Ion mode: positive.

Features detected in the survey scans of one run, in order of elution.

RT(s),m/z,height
867,594.594,1.4e1
867,145.953,3.8e1
868,562.524,1.7e1
868,604.572,1.7e1
868,455.434,1.2e1
868,469.457,1.0e1
868,138.970,2.2e1
868,241.884,2.1e1
868,456.446,1.2e1
869,182.960,6.3e1
869,290.605,2.7e1
869,546.494,1.5e1
869,101.007,1.5e1
869,291.103,1.1e1
869,504.447,2.7e1
869,508.475,2.5e1
869,494.467,2.3e1
869,966.514,1.8e1
869,516.459,1.4e1
869,560.504,1.2e1
869,338.336,1.0e1
870,110.017,2.3e1
870,496.471,2.2e1
870,607.163,2.0e1
870,243.879,5.4e1
870,578.178,4.0e1
870,157.078,2.2e1
871,186.976,3.4e1
871,594.576,2.4e1
871,506.455,2.3e1
871,482.461,2.3e1
871,641.119,2.2e1
871,536.511,1.9e1
871,558.486,1.3e1
871,640.111,1.3e1
871,140.991,4.7e1
871,639.119,2.9e1
871,511.213,2.1e1
871,596.604,2.1e1
871,110.015,2.1e1
871,452.414,1.4e1
871,117.959,1.4e1
871,143.066,1.3e1
871,140.953,1.3e1
871,433.226,1.2e1
871,493.437,1.1e1
871,658.619,1.1e1
871,511.727,1.1e1
872,312.261,3.7e1
872,965.523,3.2e1
872,534.487,2.2e1
872,440.418,1.6e1
872,533.471,1.1e1
872,483.267,4.6e1
872,313.273,3.8e1
872,987.492,3.3e1
872,522.499,2.0e1
872,165.986,1.9e1
872,271.592,1.5e1
872,1009.480,1.1e1
873,550.527,1.7e1
873,633.606,1.4e1
873,300.974,1.1e1
873,492.447,3.1e1
873,538.180,1.8e1
873,574.518,1.3e1
874,223.984,5.4e1
874,527.228,4.9e1
874,687.130,1.6e1
874,521.217,1.3e1
874,101.506,1.3e1
874,542.171,2.8e1
874,480.443,2.7e1
874,481.456,1.0e1
875,526.521,2.0e1
875,442.438,1.4e1
875,502.438,1.3e1
875,521.466,1.2e1
875,290.602,2.6e1
875,575.515,1.1e1
876,302.977,2.5e1
876,506.466,3.3e1
876,245.877,2.7e1
876,270.594,2.6e1
876,290.606,2.6e1
876,117.965,1.1e1
877,560.514,2.4e1
877,466.440,2.1e1
877,634.621,1.8e1
877,637.624,1.3e1
877,670.613,1.2e1
877,100.955,1.1e1
878,542.184,1.8e1
878,542.548,1.5e1
878,140.958,1.2e1
878,539.515,1.1e1
878,533.478,1.2e1
879,256.259,4.4e1
879,142.987,2.7e1
879,648.632,2.0e1
879,490.433,1.8e1
879,454.426,1.8e1
879,578.554,2.9e1
879,618.583,2.8e1
879,442.444,1.5e1
879,664.640,1.2e1
879,575.532,1.1e1
880,576.542,2.4e1
880,536.516,1.9e1
880,541.190,5.2e1
880,534.494,3.1e1
880,482.466,2.8e1
880,685.118,1.2e1
881,637.294,5.5e1
881,546.503,2.5e1
881,639.130,2.2e1
881,574.520,1.9e1
881,597.603,1.4e1
881,537.183,2.8e1
881,498.497,2.1e1
881,568.565,2.0e1
881,662.639,2.0e1
882,270.090,5.7e1
882,480.443,3.7e1
882,564.529,3.6e1
882,284.911,3.0e1
882,532.473,2.5e1
882,138.975,1.7e1
882,141.976,5.1e1
882,550.516,2.9e1
882,608.603,2.5e1
882,648.639,2.1e1
882,530.470,1.6e1
882,483.467,1.6e1
883,186.976,3.7e1
883,562.527,3.5e1
883,502.419,1.4e1
883,647.632,1.1e1
883,592.565,3.0e1
883,510.484,2.5e1
883,524.506,2.4e1
883,512.508,2.0e1
883,560.500,1.9e1
883,413.281,1.7e1
883,511.489,1.5e1
883,114.015,1.1e1
883,569.589,1.0e1
884,496.474,3.6e1
884,540.190,1.6e1
884,469.440,1.4e1
884,154.962,1.1e1
884,594.573,2.5e1
884,504.447,2.3e1
884,581.574,1.3e1
885,522.495,3.5e1
885,554.545,3.3e1
885,544.477,2.0e1
885,302.977,1.9e1
885,619.581,1.8e1
885,507.263,6.3e1
885,484.478,2.2e1
886,223.988,4.3e1
886,480.446,3.5e1
886,144.980,2.8e1
886,468.440,2.7e1
886,568.578,2.6e1
886,632.617,1.9e1
886,607.581,1.3e1
886,527.523,1.2e1
886,112.517,3.0e1
886,454.426,2.2e1
886,110.016,2.0e1
886,558.493,2.0e1
886,250.852,1.2e1
887,608.611,3.2e1
887,620.593,2.7e1
887,470.469,2.4e1
887,616.567,2.2e1
887,617.605,1.7e1
887,600.557,1.6e1
887,540.204,1.5e1
887,565.526,1.4e1
887,142.990,2.5e1
887,478.439,1.9e1
887,143.069,1.3e1
888,492.451,3.0e1
888,454.436,2.4e1
888,650.643,1.9e1
888,560.508,2.7e1
888,311.251,2.0e1
888,523.480,1.9e1
888,101.006,1.1e1
889,540.533,2.9e1
889,648.621,2.2e1
889,591.563,1.7e1
889,113.960,1.5e1
889,623.625,1.4e1
889,413.269,1.4e1
889,140.952,1.1e1
889,672.628,1.0e1
